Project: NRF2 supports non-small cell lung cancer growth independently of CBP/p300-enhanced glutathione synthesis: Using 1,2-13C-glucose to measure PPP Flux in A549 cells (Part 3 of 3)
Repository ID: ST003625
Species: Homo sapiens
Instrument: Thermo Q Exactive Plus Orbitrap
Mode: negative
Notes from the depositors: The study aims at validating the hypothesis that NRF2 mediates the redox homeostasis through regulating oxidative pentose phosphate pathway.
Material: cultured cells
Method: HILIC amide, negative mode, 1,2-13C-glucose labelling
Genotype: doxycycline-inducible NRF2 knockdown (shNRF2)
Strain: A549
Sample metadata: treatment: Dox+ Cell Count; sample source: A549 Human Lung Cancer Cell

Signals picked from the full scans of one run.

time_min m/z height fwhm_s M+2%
4.85 138.970 4.5e5 6 -
4.85 310.958 4.2e5 2 -
4.85 569.133 3.1e5 2 -
4.85 229.083 3.0e5 4 -
4.86 210.991 6.5e5 3 -
4.86 235.056 6.3e5 2 19
4.86 158.911 5.3e5 19 -
4.86 260.089 3.7e5 2 -
4.86 489.077 2.2e6 2 -
4.86 491.083 1.8e6 2 -
4.86 254.900 1.1e6 2 -
4.86 256.907 1.0e6 3 -
4.86 117.018 9.5e5 7 -
4.86 325.035 9.0e5 3 -
4.86 225.007 7.9e5 1 -
4.86 312.964 7.5e5 2 -
4.86 141.071 3.5e5 4 -
4.86 493.089 3.4e5 1 -
4.86 314.971 3.2e5 2 -
4.86 342.975 3.2e5 2 -
4.87 333.059 3.4e6 2 27
4.87 91.030 7.6e5 3 -
4.87 194.905 4.3e5 7 -
4.87 125.899 3.5e5 2 -
4.87 286.918 3.0e5 2 -
4.87 186.992 4.9e6 2 -
4.87 134.017 4.1e6 2 -
4.87 324.964 1.7e6 2 -
4.87 266.901 1.7e6 2 -
4.87 268.907 1.2e6 2 -
4.87 322.958 1.1e6 2 -
4.87 354.975 1.0e6 1 -
4.87 338.971 9.5e5 1 -
4.87 136.023 7.8e5 2 -
4.87 326.971 6.8e5 2 -
4.87 246.959 5.3e5 2 -
4.87 284.911 4.9e5 2 -
4.87 141.010 3.6e5 8 -
4.88 336.965 2.1e6 2 -
4.88 334.958 1.6e6 2 -
4.88 148.964 6.9e5 2 -
4.88 589.037 5.7e5 3 -
4.88 244.952 5.1e5 3 -
4.88 150.970 4.6e5 2 -
4.88 352.968 4.3e5 2 -
4.88 246.062 4.1e5 2 -
4.88 140.962 3.3e5 5 -
4.88 246.941 3.0e5 1 -
4.88 254.949 4.1e6 3 -
4.88 252.943 4.0e6 3 5
4.88 271.057 8.4e5 2 -
4.88 344.030 3.3e5 2 -
4.89 570.065 4.0e6 3 -
4.89 282.953 3.2e6 3 4
4.89 115.003 2.7e6 2 -
4.89 284.960 2.4e6 3 -
4.89 89.023 1.8e6 11 -
4.89 261.020 1.7e6 3 9
4.89 289.068 1.6e6 3 -
4.89 566.052 1.2e6 3 -
4.89 565.048 1.1e6 3 -
4.89 212.971 7.9e5 2 -
4.89 225.003 5.0e5 4 -
4.89 590.040 4.6e5 2 -
4.89 79.956 3.9e5 1 -
4.89 63.119 3.4e5 2 -
4.89 569.062 5.0e6 3 -
4.89 571.068 2.6e6 3 18
4.89 387.036 2.1e6 3 -
4.89 174.937 1.8e6 3 -
4.89 97.958 1.6e6 2 -
4.89 445.053 1.3e6 2 16
4.89 176.916 1.2e6 2 -
4.89 216.919 7.9e5 3 -
4.89 63.007 5.3e5 3 -
4.89 216.909 4.6e5 2 -
4.89 591.043 4.0e5 3 -
4.89 178.922 3.8e5 2 -
4.90 308.006 1.0e6 2 -
4.90 195.926 6.8e5 2 -
4.90 117.009 5.2e5 2 -
4.90 79.956 4.6e5 2 -
4.90 133.017 4.3e5 1 -
4.90 178.963 4.2e5 2 -
4.90 289.986 3.4e5 2 -
4.90 329.978 3.0e5 1 -
4.90 192.017 2.5e6 2 -
4.90 196.885 7.1e5 3 -
4.90 329.988 6.1e5 3 -
4.90 307.996 5.7e5 2 -
4.90 343.033 3.3e5 2 -
4.90 163.051 3.3e5 6 -
4.90 256.945 3.0e5 2 -
4.91 356.990 3.0e6 2 -
4.91 232.010 2.6e6 2 -
4.91 421.065 1.2e6 2 -
4.91 120.980 8.0e5 2 -
4.91 443.046 3.9e5 1 -
4.91 289.995 3.1e5 1 -
4.91 295.025 2.8e5 2 -
